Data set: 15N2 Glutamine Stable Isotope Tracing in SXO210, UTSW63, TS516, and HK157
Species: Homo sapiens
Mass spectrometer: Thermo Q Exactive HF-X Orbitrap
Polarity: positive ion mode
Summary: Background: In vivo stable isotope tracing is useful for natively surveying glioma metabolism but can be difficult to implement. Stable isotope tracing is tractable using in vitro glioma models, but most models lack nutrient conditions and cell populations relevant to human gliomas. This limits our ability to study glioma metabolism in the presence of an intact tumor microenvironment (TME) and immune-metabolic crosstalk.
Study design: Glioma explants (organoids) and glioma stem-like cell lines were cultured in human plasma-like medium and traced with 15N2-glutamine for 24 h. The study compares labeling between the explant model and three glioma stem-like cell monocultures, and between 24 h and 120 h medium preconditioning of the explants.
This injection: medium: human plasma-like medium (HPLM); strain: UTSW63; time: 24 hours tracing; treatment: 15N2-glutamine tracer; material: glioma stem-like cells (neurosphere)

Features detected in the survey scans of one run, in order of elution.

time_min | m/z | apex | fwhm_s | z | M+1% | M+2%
6.90 | 147.043 | 6.0e4 | 8 | - | - | -
6.90 | 248.026 | 3.3e4 | 7 | - | - | -
6.90 | 257.992 | 2.9e4 | 7 | - | - | -
6.90 | 90.074 | 2.0e4 | 8 | - | - | -
6.92 | 91.054 | 2.7e5 | 44 | - | - | -
6.92 | 119.049 | 7.5e4 | 9 | - | - | -
6.92 | 95.049 | 4.6e4 | 13 | - | - | -
6.92 | 184.045 | 2.6e4 | 19 | - | - | -
6.92 | 419.313 | 2.3e4 | 22 | - | - | -
6.94 | 129.065 | 6.7e4 | 36 | - | - | -
6.94 | 308.047 | 2.6e4 | 7 | - | - | -
6.94 | 157.060 | 2.0e4 | 7 | - | - | -
6.96 | 360.864 | 2.7e4 | 14 | - | - | -
6.96 | 420.831 | 2.0e4 | 13 | - | - | -
6.98 | 224.845 | 4.4e4 | 16 | - | - | -
6.98 | 138.066 | 3.2e4 | 20 | - | - | -
7.00 | 166.107 | 2.8e5 | 29 | - | - | -
7.00 | 236.029 | 3.0e4 | 5 | - | - | -
7.00 | 294.876 | 2.3e4 | 12 | - | - | -
7.00 | 273.972 | 2.0e4 | 12 | - | - | -
7.01 | 147.076 | 7.1e4 | 20 | - | - | -
7.01 | 112.075 | 6.0e4 | 9 | - | - | -
7.01 | 130.086 | 5.2e4 | 8 | - | - | -
7.01 | 220.055 | 4.3e4 | 5 | - | - | -
7.01 | 158.081 | 3.5e4 | 7 | - | - | -
7.03 | 182.092 | 1.4e5 | 8 | - | - | -
7.03 | 123.940 | 7.6e4 | 20 | - | - | -
7.03 | 247.078 | 2.9e4 | 8 | - | - | -
7.05 | 139.914 | 6.0e4 | 18 | - | - | -
7.05 | 144.930 | 2.3e4 | 11 | - | - | -
7.05 | 398.849 | 2.1e4 | 8 | - | - | -
7.07 | 174.032 | 1.3e5 | 14 | - | - | -
7.07 | 322.909 | 5.1e4 | 32 | - | - | -
7.07 | 396.840 | 2.3e4 | 13 | - | - | -
7.09 | 338.883 | 6.2e4 | 21 | - | - | -
7.09 | 224.907 | 2.6e4 | 7 | - | - | -
7.09 | 442.856 | 2.0e4 | 11 | - | - | -
7.11 | 198.973 | 1.3e5 | 5 | - | - | -
7.11 | 214.947 | 1.1e5 | 5 | - | - | -
7.11 | 155.010 | 9.1e4 | 5 | - | - | -
7.11 | 98.984 | 4.3e4 | 5 | - | - | -
7.13 | 117.065 | 2.8e4 | 29 | - | - | -
7.13 | 240.093 | 2.3e4 | 22 | - | - | -
7.17 | 369.120 | 8.7e4 | 17 | - | - | -
7.17 | 261.096 | 8.1e4 | 6 | - | - | -
7.17 | 208.169 | 6.4e4 | 14 | - | - | -
7.17 | 124.039 | 5.8e4 | 11 | - | - | -
7.17 | 337.966 | 5.5e4 | 7 | - | - | -
7.17 | 198.821 | 3.3e4 | 6 | - | - | -
7.17 | 110.060 | 2.7e4 | 15 | - | - | -
7.17 | 159.076 | 2.2e4 | 37 | - | - | -
7.17 | 336.846 | 2.0e4 | 30 | - | - | -
7.19 | 264.034 | 1.6e5 | 9 | - | - | -
7.19 | 439.132 | 1.4e5 | 6 | - | - | -
7.19 | 72.081 | 1.3e5 | 6 | - | - | -
7.19 | 295.981 | 1.2e5 | 8 | - | - | -
7.19 | 199.085 | 1.1e5 | 6 | - | - | -
7.19 | 477.088 | 9.7e4 | 7 | - | - | -
7.19 | 408.118 | 9.0e4 | 8 | - | - | -
7.19 | 455.106 | 8.9e4 | 6 | - | - | -
7.19 | 461.113 | 7.1e4 | 5 | - | - | -
7.19 | 300.010 | 6.8e4 | 8 | - | - | -
7.19 | 327.029 | 6.4e4 | 5 | - | - | -
7.19 | 315.984 | 5.9e4 | 9 | - | - | -
7.19 | 424.092 | 5.4e4 | 5 | - | - | -
7.19 | 225.042 | 5.1e4 | 7 | - | - | -
7.19 | 321.104 | 3.8e4 | 5 | - | - | -
7.19 | 298.047 | 3.7e4 | 8 | - | - | -
7.19 | 320.029 | 3.3e4 | 8 | - | - | -
7.19 | 124.024 | 3.2e4 | 14 | - | - | -
7.19 | 144.065 | 3.2e4 | 13 | - | - | -
7.19 | 253.043 | 3.2e4 | 18 | - | - | -
7.19 | 82.052 | 3.0e4 | 27 | - | - | -
7.19 | 300.861 | 2.9e4 | 6 | - | - | -
7.19 | 432.084 | 2.2e4 | 19 | - | - | -
7.21 | 276.065 | 2.1e5 | 6 | - | - | -
7.21 | 417.151 | 2.0e5 | 6 | - | - | -
7.21 | 380.147 | 1.8e5 | 7 | - | - | -
7.21 | 205.067 | 1.4e5 | 8 | - | - | -
7.21 | 274.000 | 1.3e5 | 8 | - | - | -
7.21 | 269.017 | 7.0e4 | 15 | - | - | -
7.21 | 100.130 | 6.5e4 | 7 | - | - | -
7.21 | 385.127 | 5.5e4 | 15 | - | - | -
7.21 | 126.970 | 5.1e4 | 22 | - | - | -
7.21 | 343.003 | 5.0e4 | 9 | - | - | -
7.21 | 193.001 | 4.9e4 | 19 | - | - | -
7.21 | 430.100 | 4.8e4 | 6 | - | - | -
7.21 | 177.134 | 4.1e4 | 12 | - | - | -
7.21 | 317.982 | 3.8e4 | 8 | - | - | -
7.21 | 180.086 | 3.5e4 | 15 | - | - | -
7.21 | 321.992 | 3.5e4 | 7 | - | - | -
7.21 | 195.122 | 3.1e4 | 18 | - | - | -
7.21 | 89.079 | 3.0e4 | 15 | - | - | -
7.21 | 90.074 | 2.6e4 | 18 | - | - | -
7.21 | 336.003 | 2.6e4 | 7 | - | - | -
7.21 | 270.147 | 2.6e4 | 20 | - | - | -
7.21 | 466.139 | 2.3e4 | 11 | - | - | -
7.21 | 109.101 | 2.1e4 | 34 | - | - | -
7.21 | 354.856 | 2.0e4 | 29 | - | - | -
7.23 | 198.072 | 1.2e5 | 5 | - | - | -
